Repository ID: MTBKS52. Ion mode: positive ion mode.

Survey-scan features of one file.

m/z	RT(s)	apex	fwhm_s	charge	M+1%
669.831	42	2.0e2	4	-	-
413.882	42	1.8e2	3	-	-
268.948	42	1.4e2	3	-	-
384.926	42	1.2e2	3	-	-
700.791	42	9.4e1	3	-	-
444.833	42	9.1e1	3	-	-
412.919	42	7.4e1	3	-	-
269.953	42	7.1e1	4	-	-
109.999	43	7.5e2	5	-	-
223.988	43	4.4e2	4	-	-
182.961	43	4.1e2	4	-	-
200.973	43	2.8e2	4	-	-
112.007	43	2.8e2	4	-	-
254.941	43	2.7e2	4	-	-
111.009	43	2.7e2	5	-	-
640.878	43	2.6e2	4	-	-
638.878	43	2.2e2	4	-	-
641.867	43	2.1e2	3	-	-
639.877	43	1.8e2	3	-	-
382.927	43	1.8e2	4	-	-
225.988	43	1.7e2	4	-	-
224.991	43	1.6e2	4	-	-
642.869	43	1.6e2	4	-	-
670.829	43	1.6e2	4	-	-
114.988	43	1.5e2	4	-	-
184.960	43	1.4e2	4	1	19
672.824	43	1.4e2	4	1	68
128.020	43	1.3e2	5	-	-
151.036	43	1.2e2	4	-	-
383.926	43	1.2e2	4	-	-
202.971	43	1.2e2	4	-	-
414.883	43	1.1e2	3	-	-
201.975	43	9.4e1	5	-	-
410.919	43	7.6e1	4	-	-
213.915	43	3.2e2	4	-	-
140.961	43	3.0e2	4	-	-
299.901	43	1.2e2	3	-	-
214.919	43	8.9e1	4	-	-
244.867	43	7.1e1	4	-	-
231.924	44	1.2e2	4	-	-
112.969	44	1.1e2	4	-	-
488.788	46	1.3e2	3	-	-
456.841	46	7.1e1	3	-	-
510.780	46	3.0e2	3	-	-
426.818	46	2.4e2	3	-	-
494.807	46	1.2e2	3	-	-
662.723	46	9.3e1	2	-	-
526.753	47	4.3e2	3	-	-
442.793	47	3.5e2	4	-	-
190.912	47	2.5e2	4	-	-
528.752	47	1.9e2	3	-	-
358.835	47	1.7e2	3	-	-
444.793	47	1.4e2	3	-	-
428.813	47	6.8e1	3	-	-
274.873	47	7.2e2	4	-	-
380.765	47	2.5e2	2	-	-
364.792	47	1.9e2	2	-	-
618.671	47	1.4e2	3	-	-
290.844	48	2.7e3	3	-	-
206.879	48	1.7e3	2	-	-
122.922	48	1.1e3	3	-	-
292.846	48	9.2e2	3	-	-
208.885	48	4.9e2	3	-	-
542.724	48	4.4e2	3	-	-
544.726	48	2.4e2	3	-	-
124.924	48	2.2e2	3	-	-
460.764	48	1.9e2	4	-	-
448.749	48	1.6e2	3	-	-
702.624	48	1.4e2	2	-	-
374.809	48	1.0e2	3	-	-
196.872	49	8.9e1	4	-	-
175.118	49	2.2e2	2	-	-
105.111	50	9.8e1	2	-	-
340.804	50	8.7e1	2	-	-
184.074	50	1.1e2	3	-	-
258.110	51	1.0e2	4	-	-
130.046	51	4.7e2	4	-	-
102.054	51	1.4e2	3	-	-
147.075	52	3.3e2	4	-	-
215.018	52	1.8e2	3	-	-
104.069	52	1.7e2	2	-	-
203.053	52	1.3e2	3	-	-
219.026	53	1.9e2	6	-	-
455.111	53	7.0e2	2	-	-
138.052	54	4.1e2	2	-	-
293.059	54	7.1e2	3	-	-
343.123	55	2.3e2	2	-	-
489.190	55	2.2e2	4	-	-
161.092	55	1.5e2	3	-	-
145.048	55	1.3e2	4	-	-
527.150	55	1.2e2	3	-	-
685.231	55	9.3e1	2	-	-
163.058	55	9.0e1	2	-	-
543.126	56	8.0e2	3	1	20
348.067	56	7.4e2	3	-	-
276.118	56	4.0e2	3	-	-
335.064	56	3.3e2	2	-	-
127.039	56	2.2e2	5	-	-
1065.303	56	1.6e2	3	-	-
145.050	56	1.5e2	3	-	-
261.041	56	1.2e2	3	-	-
123.055	56	1.0e2	2	-	-
476.163	56	9.7e1	3	-	-
381.059	56	3.3e3	3	-	-
365.099	56	9.8e2	4	-	-
382.078	56	8.0e2	4	-	-
383.077	56	6.1e2	4	-	-
723.187	56	5.0e2	3	1	27
707.216	56	2.2e2	3	-	-
127.038	56	2.1e2	3	-	-
366.110	56	1.7e2	4	-	-
643.153	56	8.2e1	4	-	-
460.198	57	2.8e2	3	-	-
797.125	57	6.9e1	6	-	-
263.014	57	4.7e2	9	1	10
859.106	57	1.1e2	3	-	-
517.004	58	1.6e2	7	-	-
247.042	58	1.4e2	6	-	-
118.085	59	2.3e2	4	-	-
277.031	59	1.8e2	7	1	14
623.060	59	8.9e1	3	-	-
242.989	59	4.3e2	4	-	-
227.014	59	9.9e1	5	-	-
169.014	59	6.8e1	4	-	-
247.041	62	8.5e1	8	-	-
276.120	75	7.0e1	4	-	-
118.086	80	2.0e2	3	-	-
484.118	80	1.1e2	2	-	-
277.032	80	1.1e2	4	-	-
146.091	80	7.8e1	2	-	-
348.069	81	4.8e2	3	-	-
133.033	85	8.1e1	6	-	-
150.058	87	1.6e2	6	-	-
169.012	90	2.3e2	3	1	9
227.015	90	1.3e2	5	-	-
450.975	90	7.7e1	4	-	-
125.023	90	7.4e1	3	-	-
242.990	90	2.0e2	5	-	-
393.980	91	2.6e2	5	-	-
437.972	91	2.2e2	4	-	-
129.017	91	2.2e2	4	-	-
111.007	91	6.9e1	3	-	-
139.002	92	2.1e2	4	-	-
438.981	92	1.9e2	3	-	-
215.018	92	8.2e1	3	-	-
409.020	92	7.8e1	5	-	-
157.015	92	7.2e1	6	-	-
111.010	92	7.1e1	5	-	-
337.086	92	1.4e2	4	-	-
123.043	109	3.3e2	5	-	-
322.082	109	2.7e2	3	-	-
643.164	109	1.1e2	4	-	-
322.590	109	8.7e1	2	-	-
332.130	111	1.7e2	3	-	-
113.034	111	6.8e1	3	-	-
182.077	113	5.6e2	4	-	-
165.052	114	4.2e2	8	-	-
307.076	114	2.3e2	3	-	-
136.075	114	2.3e2	5	1	14
101.022	114	1.7e2	5	-	-
183.084	114	9.6e1	5	-	-
346.052	114	9.1e1	3	-	-
289.973	114	8.9e1	4	-	-
147.045	114	8.9e1	3	-	-
132.098	117	4.2e2	3	-	-
348.069	118	2.0e2	4	-	-
269.108	119	3.2e2	4	-	-
136.061	119	3.1e2	3	1	10
132.095	123	6.0e2	3	-	-
152.056	123	1.3e2	3	-	-
133.105	123	8.1e1	5	-	-
346.110	127	1.1e2	5	1	23
334.157	128	7.9e1	3	-	-
229.153	130	1.0e2	4	-	-
261.144	132	1.0e2	3	-	-
203.139	136	7.8e1	2	-	-
160.075	137	1.5e2	4	1	13
247.125	148	8.4e1	4	-	-
247.132	148	7.4e1	3	-	-
167.091	153	2.2e2	4	-	-
121.084	153	1.6e2	3	-	-
131.052	154	8.5e1	4	1	14
368.100	157	6.8e1	3	-	-
384.113	159	1.2e2	2	-	-
220.116	162	4.4e2	3	-	-
404.148	163	1.1e2	3	-	-
219.133	164	2.0e2	2	-	-
404.149	167	8.9e1	4	-	-
233.153	171	8.1e1	4	-	-
203.139	171	1.2e2	2	-	-
474.170	176	3.7e2	3	1	27
158.962	181	8.8e1	58	-	-
298.095	183	8.6e1	3	-	-
231.172	185	7.3e1	3	-	-
229.153	187	8.8e1	7	-	-
448.190	189	5.5e2	3	1	24
158.962	190	9.1e1	28	-	-
205.095	192	4.3e2	3	1	15
189.071	193	1.5e2	3	-	-
593.199	194	7.5e1	4	-	-
